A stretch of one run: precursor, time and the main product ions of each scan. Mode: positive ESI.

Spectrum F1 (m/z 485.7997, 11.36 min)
m/z 173.0932 192 | 220.0604 192 | 226.9522 184 | 231.0810 184 | 254.1267 180 | 284.8130 197 | 395.2264 184 | 397.1716 180 | 402.9639 184 | 411.1718 201 | 411.2162 201 | 413.2245 225 | 417.1422 205 | 418.9897 188 | 441.2849 311 | 442.3061 287 | 454.2752 184 | 469.9254 213 | 482.5370 283 | 483.2664 258 | 483.3165 237 | 485.7952 999.

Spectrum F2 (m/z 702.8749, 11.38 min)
m/z 158.9629 335 | 226.9515 382 | 271.0801 66 | 292.9658 67 | 294.9399 148 | 362.9250 291 | 362.9610 76 | 368.9578 75 | 430.9129 586 | 433.9299 82 | 441.3371 73 | 498.8980 154 | 515.3729 97 | 566.8937 170 | 567.9167 72 | 569.3500 64 | 678.5101 67 | 699.4813 999 | 700.0013 69 | 700.4826 625 | 701.3015 67 | 701.3495 72.

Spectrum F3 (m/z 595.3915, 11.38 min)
m/z 226.9487 999 | 230.0898 401 | 255.2862 426 | 284.2894 385 | 354.3370 369 | 362.9193 360 | 457.8458 393 | 460.8703 434 | 461.0455 409 | 471.9514 377 | 484.2673 500 | 492.5432 377 | 498.2600 377 | 509.2660 450 | 515.8956 369 | 525.2906 942 | 530.4478 377 | 547.2816 401 | 549.2798 360 | 562.8245 417 | 592.4322 360 | 593.3699 548.

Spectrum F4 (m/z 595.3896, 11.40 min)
m/z 95.0865 75 | 158.9660 84 | 183.1001 87 | 184.8846 177 | 226.9520 262 | 231.0743 84 | 259.1093 84 | 327.8993 77 | 362.9239 128 | 372.8471 95 | 388.8451 108 | 411.3159 75 | 437.3973 102 | 492.5401 82 | 493.5469 118 | 497.8497 88 | 500.9854 79 | 511.3381 85 | 525.2888 160 | 592.4376 90 | 592.6323 100 | 595.3832 999.

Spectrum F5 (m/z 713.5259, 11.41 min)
m/z 167.1456 87 | 175.9508 75 | 236.9964 79 | 237.2875 75 | 265.1966 72 | 308.3276 72 | 309.2754 89 | 362.9124 79 | 388.8372 75 | 439.1473 77 | 496.2567 72 | 513.3248 79 | 527.8975 108 | 645.3437 73 | 645.4752 73 | 698.4495 93 | 711.4257 287 | 711.5203 75 | 711.5893 89 | 711.6265 94 | 711.9610 101 | 713.5178 999.

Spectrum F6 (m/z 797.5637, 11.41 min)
m/z 158.9615 193 | 209.0378 137 | 226.9517 570 | 236.9872 112 | 252.1594 168 | 252.8742 132 | 265.9560 132 | 320.8566 301 | 393.7586 117 | 422.8923 110 | 518.2700 115 | 562.0155 112 | 591.4133 128 | 607.4253 121 | 699.4882 126 | 714.5603 119 | 727.4630 189 | 728.4690 150 | 757.4395 115 | 794.5453 207 | 795.5341 128 | 797.5546 999.

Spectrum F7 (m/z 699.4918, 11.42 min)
m/z 158.9628 114 | 207.1018 119 | 226.9483 632 | 227.9595 98 | 362.9248 434 | 430.9113 587 | 431.9122 114 | 498.8987 425 | 515.3704 999 | 516.3718 498 | 566.8856 192 | 681.4698 116 | 697.4322 126 | 697.6124 109.

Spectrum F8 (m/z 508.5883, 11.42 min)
m/z 158.9660 342 | 215.0865 321 | 256.3004 328 | 270.3068 342 | 271.3170 335 | 278.1205 314 | 284.3368 328 | 293.1589 356 | 302.1726 363 | 306.8917 447 | 371.1734 342 | 374.0932 321 | 422.2321 587 | 437.2279 678 | 438.2278 615 | 440.3283 377 | 441.2886 999 | 469.3366 692 | 470.3262 545 | 506.2558 335 | 506.4753 447 | 506.5305 468.

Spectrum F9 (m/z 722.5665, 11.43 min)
m/z 95.0867 144 | 167.1043 156 | 185.1313 190 | 189.1605 117 | 214.1622 144 | 215.1770 169 | 226.9487 180 | 301.2535 140 | 319.2593 200 | 421.3452 124 | 439.3506 256 | 457.3701 367 | 475.3778 130 | 641.4801 274 | 642.4855 180 | 659.4874 999 | 660.4861 699 | 661.4950 129 | 677.4919 335 | 678.4958 320 | 679.5047 191 | 685.4328 224.

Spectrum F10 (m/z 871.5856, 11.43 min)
m/z 158.9601 153 | 186.1206 106 | 226.9483 395 | 265.9608 113 | 362.9180 162 | 404.2901 113 | 431.9239 100 | 498.8971 204 | 533.2502 283 | 534.2465 127 | 541.9091 151 | 555.8840 130 | 565.2789 121 | 575.2902 104 | 592.2637 432 | 593.2695 999 | 594.2764 646 | 595.2732 147 | 634.8608 130 | 702.8698 119 | 734.8234 123 | 871.5764 415.

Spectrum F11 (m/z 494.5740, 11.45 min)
m/z 226.9498 12 | 242.2840 11 | 270.3129 9 | 494.5672 999.

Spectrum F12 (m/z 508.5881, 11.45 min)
m/z 107.0737 25 | 158.9730 22 | 170.0949 25 | 200.9824 22 | 214.1220 28 | 229.0853 23 | 256.3020 26 | 267.3147 26 | 308.9052 24 | 308.9892 23 | 394.4155 22 | 402.0602 23 | 441.2981 46 | 443.3418 24 | 450.2497 24 | 464.2601 22 | 469.3258 42 | 470.3272 32 | 506.5014 28 | 506.5325 60 | 506.5620 32 | 508.5811 999.

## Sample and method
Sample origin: Cyanobacteria
Acquired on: maXis
Preparation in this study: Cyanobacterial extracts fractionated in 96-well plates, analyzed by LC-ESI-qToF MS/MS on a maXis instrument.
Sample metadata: method: LC-ESI-qToF MS/MS, maXis
Study: Cyanobacteria
